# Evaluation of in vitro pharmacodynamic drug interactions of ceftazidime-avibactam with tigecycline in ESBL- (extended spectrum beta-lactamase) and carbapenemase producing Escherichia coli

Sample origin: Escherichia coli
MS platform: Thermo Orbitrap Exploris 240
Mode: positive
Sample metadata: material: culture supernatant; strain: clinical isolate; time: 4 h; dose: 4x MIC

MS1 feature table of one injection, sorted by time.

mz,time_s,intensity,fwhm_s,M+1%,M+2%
148.0603,543,1.0e6,10,-,-
539.2816,543,6.6e5,9,-,-
291.0972,543,6.1e5,15,-,-
385.2555,544,6.9e6,12,20,-
362.1920,544,5.7e6,19,-,-
386.1920,544,2.1e6,6,26,-
334.1396,544,1.6e6,10,-,-
384.1739,544,1.5e6,15,-,-
575.3026,544,1.4e6,6,57,-
228.4167,544,1.2e6,14,-,-
442.2294,544,1.1e6,6,-,-
596.3031,544,1.1e6,10,-,-
148.0774,544,6.8e5,22,-,-
164.0293,544,6.2e5,10,-,-
342.2021,544,6.1e5,6,-,-
253.1181,545,4.6e6,6,17,-
336.1916,545,1.4e6,14,23,-
421.2555,545,1.4e6,8,-,-
505.2320,545,1.0e6,17,34,-
367.1588,545,6.3e5,18,-,-
187.1076,546,2.2e6,7,-,-
244.1291,546,2.0e6,6,-,-
193.1314,546,7.0e5,4,-,-
218.1152,546,6.1e5,8,-,-
330.1058,546,5.6e5,6,-,-
301.1505,547,2.2e6,10,13,-
414.1980,547,2.1e6,10,16,-
308.1238,547,1.9e6,9,-,-
531.2767,547,1.3e6,6,-,-
473.2350,547,1.2e6,11,35,-
332.3309,547,1.1e6,118,-,-
84.0443,547,1.1e6,11,-,-
287.1034,547,1.1e6,13,-,-
363.1952,547,9.2e5,20,-,-
556.2719,547,8.7e5,5,-,-
495.2168,547,6.6e5,6,-,-
249.1252,547,5.8e5,6,-,-
409.1714,547,5.4e5,6,-,-
122.0965,547,5.3e5,6,-,-
226.1548,548,8.9e5,10,-,-
70.0638,548,5.9e5,13,-,-
86.0963,549,6.6e6,7,-,-
122.0786,549,2.7e6,9,-,-
283.1398,549,1.2e6,10,-,-
217.1292,550,2.0e6,11,-,-
424.2076,550,1.8e6,7,27,-
359.1922,550,1.2e6,14,-,-
189.0869,550,5.8e5,12,-,-
738.3767,550,5.4e5,10,-,-
134.0810,551,1.6e6,8,-,-
332.1813,551,1.6e6,6,-,-
176.1029,551,8.5e5,12,-,-
306.1658,551,6.4e5,18,-,-
521.2813,552,2.6e6,6,26,-
86.0599,552,1.1e6,19,-,-
148.0603,552,8.6e5,6,-,-
543.2632,552,7.3e5,4,22,-
622.3289,552,5.9e5,5,-,-
262.1412,552,5.6e5,6,-,-
132.0654,553,6.9e6,9,6,-
368.2289,553,2.1e6,14,-,-
428.2139,553,5.5e5,9,-,-
166.0861,554,6.6e6,16,-,-
72.0807,554,4.5e6,10,-,-
150.0582,554,4.1e6,8,-,-
475.2394,555,2.9e6,12,20,-
589.3660,555,2.4e6,11,25,-
322.1429,555,2.2e6,14,-,-
232.1735,555,6.0e5,143,-,-
283.1276,556,4.2e6,8,11,-
357.1767,556,3.4e6,14,18,-
334.1395,556,1.9e6,6,15,-
318.1657,556,1.5e6,16,-,-
349.1504,556,1.3e6,6,19,-
474.2556,556,5.5e5,9,-,-
502.3343,557,4.0e6,9,25,4
239.1025,557,1.8e6,7,14,-
345.1880,557,8.6e5,6,23,29
271.1512,557,6.5e5,6,-,-
403.1756,558,2.5e6,7,12,-
146.0810,558,1.1e6,22,-,-
487.2508,558,1.0e6,12,21,-
398.2396,558,6.6e5,17,-,-
90.0548,559,6.7e6,10,-,-
173.0919,559,4.4e6,3,-,-
455.2246,559,6.7e5,9,-,-
287.1171,559,6.4e5,7,-,-
72.0807,560,4.7e6,16,-,-
386.1920,560,2.1e6,7,15,24
122.0847,561,9.1e5,4,-,-
383.2035,561,8.9e5,12,18,-
247.1287,562,4.9e6,6,13,-
388.1511,562,2.6e6,11,15,-
332.1814,562,1.6e6,7,15,-
230.1214,562,1.1e6,6,-,-
182.0923,562,4.1e6,15,13,-
199.1076,562,1.9e6,10,12,-
444.3177,562,1.6e6,11,22,-
183.1127,562,1.0e6,6,11,-
724.3729,562,8.8e5,8,36,18
581.2955,562,8.3e5,6,-,-
102.0548,563,3.1e6,31,-,-
388.2747,563,2.2e6,12,12,-
685.3508,563,6.2e5,10,36,-
74.0599,564,3.8e6,19,-,-
249.0981,564,1.4e6,8,13,-
289.0905,564,8.1e5,10,-,-
474.1868,564,5.4e5,6,-,-
86.0963,565,7.0e6,4,-,-
166.0861,565,6.5e6,6,-,-
386.2033,565,1.3e6,8,23,-
408.1852,565,6.1e5,7,-,-
188.0351,566,8.1e5,8,-,-
74.0235,566,6.9e5,6,-,-
90.0548,567,5.6e6,4,-,-
265.1293,567,1.8e6,11,18,-
149.0265,567,9.0e5,8,-,-
287.1479,567,8.7e5,7,-,-
456.3177,567,8.0e5,13,-,-
487.2030,567,7.4e5,6,-,-
325.1504,567,6.9e5,16,23,-
75.0262,567,6.6e5,9,-,-
538.2138,567,5.6e5,8,20,-
86.0963,568,7.0e6,5,-,-
393.2494,568,2.7e6,10,27,-
467.2609,568,1.0e6,8,25,-
303.1449,568,9.2e5,14,-,-
811.3929,568,5.7e5,11,40,-
304.1500,569,1.4e6,9,14,-
198.1236,569,6.0e5,11,-,-
279.1449,570,3.5e6,10,15,-
345.1766,570,2.3e6,8,18,-
440.2248,572,1.6e6,8,22,27
183.1126,572,1.5e6,6,-,-
431.2134,572,1.4e6,16,19,-
269.1105,572,7.6e5,6,-,-
342.1658,572,7.3e5,35,-,-
222.0759,572,6.7e5,7,-,-
487.2394,572,6.6e5,12,-,-
375.1694,572,5.8e5,7,18,-
261.0902,573,5.6e6,6,11,4
368.1926,573,1.4e6,7,18,-
301.0825,574,1.2e6,12,-,-
642.3083,574,7.5e5,9,35,-
449.2139,575,3.2e6,7,17,-
475.2394,575,2.0e6,13,-,-
495.2557,575,7.7e5,15,30,-
315.1772,575,7.4e5,7,-,-
365.1051,575,6.9e5,6,-,-
233.1495,575,5.8e5,70,-,-
72.0806,575,4.9e6,7,-,-
244.1290,575,4.2e6,7,9,-
465.2009,575,3.3e6,9,20,5
558.2875,575,2.6e6,8,27,5
373.2555,575,2.1e6,11,20,-
180.0865,575,1.7e6,6,-,-
553.8006,575,1.6e6,13,-,-
362.1918,575,1.3e6,9,-,-
506.2967,575,1.1e6,19,26,-
459.2446,575,8.7e5,8,22,-
189.1232,576,2.0e6,34,11,-
302.1820,576,1.4e6,9,-,-
543.2766,576,7.4e5,10,-,-
652.2929,576,5.8e5,8,38,-
315.0676,576,5.6e5,7,-,-
736.3612,578,2.5e6,16,36,-
265.0851,578,1.0e6,7,-,-
303.1295,578,7.0e5,10,-,-
354.0786,578,6.7e5,7,-,-
721.3140,578,6.0e5,10,41,-
104.0527,579,7.9e5,13,-,-
192.0865,579,5.6e5,26,-,-
488.2347,580,9.7e5,8,22,-
133.1051,580,9.1e5,111,-,-
403.2185,580,5.4e5,11,-,-
239.1025,581,2.2e6,7,12,-
289.1503,581,1.1e6,11,-,-
380.1484,581,6.2e5,7,-,-
408.1797,581,5.9e5,12,-,-
205.1181,582,6.1e6,10,10,-
228.1564,582,3.5e6,13,-,-
355.1973,582,2.2e6,11,18,-
656.3239,582,8.3e5,11,34,-
227.1389,583,5.9e5,16,-,-
118.0861,584,6.6e6,34,-,-
90.0548,584,4.6e6,8,-,-
150.0581,584,4.1e6,5,-,-
120.0806,584,2.2e6,56,-,-
244.1654,584,1.7e6,13,-,-
416.2137,584,1.1e6,12,-,-
501.3138,584,8.5e5,7,-,-
575.3028,584,7.5e5,6,-,-
72.0806,585,5.5e6,4,-,-
340.1869,585,2.8e6,7,17,-
318.1656,585,2.5e6,17,20,-
241.1182,585,1.2e6,6,-,-
259.1420,585,8.6e5,6,-,-
203.1137,586,1.5e6,6,-,-
206.1022,586,1.2e6,8,-,-
554.3027,586,1.1e6,11,37,-
430.1929,586,7.8e5,7,16,-
384.1764,586,5.7e5,11,-,-
287.1711,587,3.7e6,11,-,-
328.1977,587,1.6e6,7,-,-
331.1722,587,1.5e6,7,19,-
683.3345,587,6.4e5,8,-,-
630.3078,587,6.3e5,7,-,-
357.1879,588,1.9e6,7,17,-
427.1820,588,1.0e6,7,22,-
311.1346,588,6.9e5,8,-,-
243.1450,588,6.8e5,16,-,-
193.6300,588,6.3e5,6,35,-
104.0705,589,5.8e6,6,-,-
118.0861,589,5.5e6,5,-,-
74.0599,589,2.1e6,5,-,-
536.3185,589,1.5e6,7,24,-
626.3132,589,1.1e6,15,34,-
598.3186,589,1.0e6,11,37,-
261.1444,589,8.5e5,14,-,-
131.1177,589,7.9e5,103,-,-
301.1504,589,6.6e5,9,-,-
288.2028,590,3.9e6,10,14,-
511.2506,590,3.5e6,30,23,-
246.1447,590,2.6e6,9,11,-
203.1025,590,2.0e6,9,9,-
303.1660,590,1.4e6,8,15,-
304.1500,590,1.2e6,8,13,-
274.1396,590,8.6e5,11,16,-
617.3608,590,8.1e5,9,31,-
604.2816,590,5.3e5,7,-,-
298.1871,591,1.6e6,12,24,-
616.2927,591,1.5e6,7,28,-
465.2010,592,2.5e6,8,18,-
147.0763,592,7.7e5,8,-,-
129.0657,592,6.2e5,7,-,-
265.0852,593,3.5e6,7,8,4
334.1607,593,2.9e6,8,14,-
478.1928,593,5.8e5,6,-,-
529.2497,593,5.5e5,8,-,-
118.0861,594,5.5e6,6,-,-
275.1236,594,7.6e5,12,-,-
410.1919,594,6.9e5,8,-,-
473.1876,594,6.2e5,12,-,-
459.2448,594,5.8e5,8,-,-
245.1858,595,1.6e6,290,-,-
370.1583,595,1.1e6,11,12,-
274.1759,595,9.6e5,17,-,-
130.0497,595,7.7e5,22,-,-
90.0548,596,4.2e6,30,-,-
233.1131,596,3.3e6,11,10,-
376.1713,596,2.9e6,8,16,-
483.2558,596,1.8e6,8,24,-
468.2086,596,1.6e6,8,21,-
287.1480,596,1.2e6,8,11,-
437.2504,596,8.9e5,10,-,-
287.1347,596,5.5e5,10,-,-
201.1233,596,5.3e5,15,-,-
390.1869,597,3.2e6,9,15,-
594.2978,597,5.3e5,10,-,-
186.1236,598,2.7e6,9,14,-
175.1076,598,9.2e5,14,-,-
274.1870,598,5.7e5,15,-,-
269.1482,598,5.7e5,13,-,-
161.0919,599,3.6e6,12,8,-
408.1763,599,1.6e6,9,25,-
269.1530,599,8.9e5,20,-,-
166.0861,599,5.7e6,5,-,-
291.1425,599,1.9e6,8,-,-
488.3075,599,7.1e5,8,27,-
423.2600,600,5.8e6,15,20,3
269.1106,600,2.5e6,9,-,-
74.0599,600,2.1e6,20,-,-
284.1714,600,1.4e6,9,15,15
269.1680,600,1.2e6,15,-,-
170.0923,601,1.4e6,18,-,-
247.1353,601,1.1e6,8,-,-
72.0807,602,5.4e6,33,-,-
248.1259,603,1.3e6,8,-,-
258.1561,603,6.1e5,8,-,-
624.2979,603,5.3e5,17,36,-
493.2501,604,3.5e6,6,22,6
148.0603,604,2.6e6,10,-,-
72.0794,604,8.9e5,10,-,-
580.2817,604,8.7e5,6,23,82
229.1181,604,8.3e5,11,-,-
515.2323,604,5.5e5,7,-,-
450.1869,604,5.5e5,7,25,-
334.1607,605,3.0e6,7,18,-
446.2970,605,2.4e6,9,24,-
537.2188,605,8.8e5,5,31,-
473.2239,605,6.9e5,9,24,-
269.1132,606,3.5e6,7,13,-
475.2395,606,2.3e6,16,18,-
313.0794,606,6.4e5,7,-,-
291.0973,607,4.2e6,8,16,-
190.1185,607,1.7e6,7,10,-
304.1501,607,5.6e5,9,-,-
414.2091,608,8.2e5,9,-,-
104.0705,609,4.8e6,4,-,-
150.0582,609,4.0e6,12,-,-
398.1687,609,6.1e5,8,-,-
458.2969,609,6.0e5,11,-,-
166.0861,610,6.5e6,13,-,-
90.0549,610,3.7e6,4,-,-
751.3719,610,9.2e5,9,43,-
388.1349,610,6.7e5,5,16,-
587.2599,611,1.5e6,8,29,-
120.0654,611,4.7e6,10,-,-
410.1555,611,5.7e5,6,24,-
568.2720,612,3.1e6,17,-,-
191.1025,612,2.8e6,10,11,-
270.1810,612,2.2e6,14,15,-
106.0497,612,1.4e6,8,-,-
179.1284,612,1.2e6,9,-,-
590.2535,612,6.0e5,9,-,-
345.2494,613,1.6e6,10,23,-
457.2401,613,1.2e6,11,22,-
346.0545,614,1.0e6,6,20,-
72.0806,615,4.5e6,5,-,-
561.7980,615,8.0e5,11,-,-
269.2216,615,5.7e5,15,-,-
166.0861,616,5.9e6,10,-,-
104.0705,616,4.7e6,20,-,-
390.1868,616,2.1e6,7,16,-
74.0599,616,1.9e6,11,-,-
269.1500,616,1.2e6,12,-,-
569.2757,616,9.0e5,12,-,-
70.0650,617,5.5e6,56,-,-
484.2034,617,6.5e5,7,-,-
272.1351,618,3.5e6,7,9,-
251.1501,618,3.2e6,43,-,-
270.1578,618,2.9e6,13,9,-
156.0767,618,2.7e6,17,10,6
412.1842,618,9.0e5,9,-,-
110.0712,618,6.0e5,7,-,-
246.1102,619,1.6e6,8,-,-
555.2291,619,1.2e6,7,28,-
537.2663,619,9.2e5,7,29,-
568.2602,619,6.7e5,8,28,-
148.0604,619,6.6e5,8,-,-
403.2187,619,6.4e5,16,-,-
331.1610,619,6.3e5,10,-,-
516.3137,620,1.5e6,8,23,-
515.2819,620,1.1e6,7,26,-
269.1730,620,8.4e5,13,-,-
343.1723,620,6.8e5,8,-,-
502.2504,621,2.4e6,8,26,-
578.2663,621,1.8e6,7,21,-
489.2189,621,1.5e6,7,30,-
70.0638,621,1.3e6,9,-,-
591.2976,621,9.7e5,7,32,-
420.1852,621,6.1e5,8,-,-
245.1196,622,1.4e6,8,-,-
267.0951,622,1.3e6,9,-,-
245.1024,622,7.9e5,9,-,-
356.1426,622,7.7e5,9,20,-
245.1265,622,5.4e5,3,-,-
536.3074,623,1.0e6,8,27,-
475.2396,623,1.3e6,6,22,-
755.3556,623,1.1e6,9,35,-
604.2818,623,9.8e5,8,32,-
112.0868,623,5.6e5,25,-,-
233.9560,623,5.5e5,6,-,-
525.3390,624,1.9e6,29,40,-
322.1770,624,5.6e5,6,-,-
474.2191,624,5.4e5,8,24,-
276.1076,625,3.2e6,7,13,-
256.1655,625,2.4e6,6,13,-
318.1657,625,8.8e5,7,-,-
428.2865,625,8.3e5,14,29,-
361.1716,625,6.8e5,6,-,-
118.0861,626,6.0e6,17,-,-
150.0582,626,3.7e6,11,-,-
323.1842,626,1.5e6,6,-,-
561.7981,626,7.4e5,10,-,-
290.1233,626,6.8e5,12,18,-
191.1025,626,6.7e5,7,-,-
428.2106,626,5.7e5,8,33,-
365.2182,626,5.4e5,8,24,-
244.1291,627,3.3e6,7,10,-
586.2825,627,2.9e6,10,24,7
258.1560,627,7.8e5,8,-,-
517.2865,627,7.5e5,8,31,-
411.2348,627,6.6e5,9,44,-
166.0861,628,6.2e6,8,-,-
120.0654,628,4.2e6,10,-,-
168.0766,628,4.0e6,6,8,-
372.1876,628,1.1e6,7,17,-
460.2332,628,7.2e5,8,19,-
147.0763,629,1.7e6,4,-,-
608.2643,629,6.1e5,8,22,-
384.1876,630,3.2e6,10,17,-
227.1025,630,3.0e6,15,10,-
229.1294,630,1.8e6,7,9,-
467.2609,630,1.7e6,7,19,-
227.6548,630,1.1e6,15,-,-
485.2350,630,6.6e5,14,23,-
244.1654,630,6.1e5,9,-,-
506.2242,630,5.9e5,7,-,-
430.1931,630,5.8e5,12,-,-
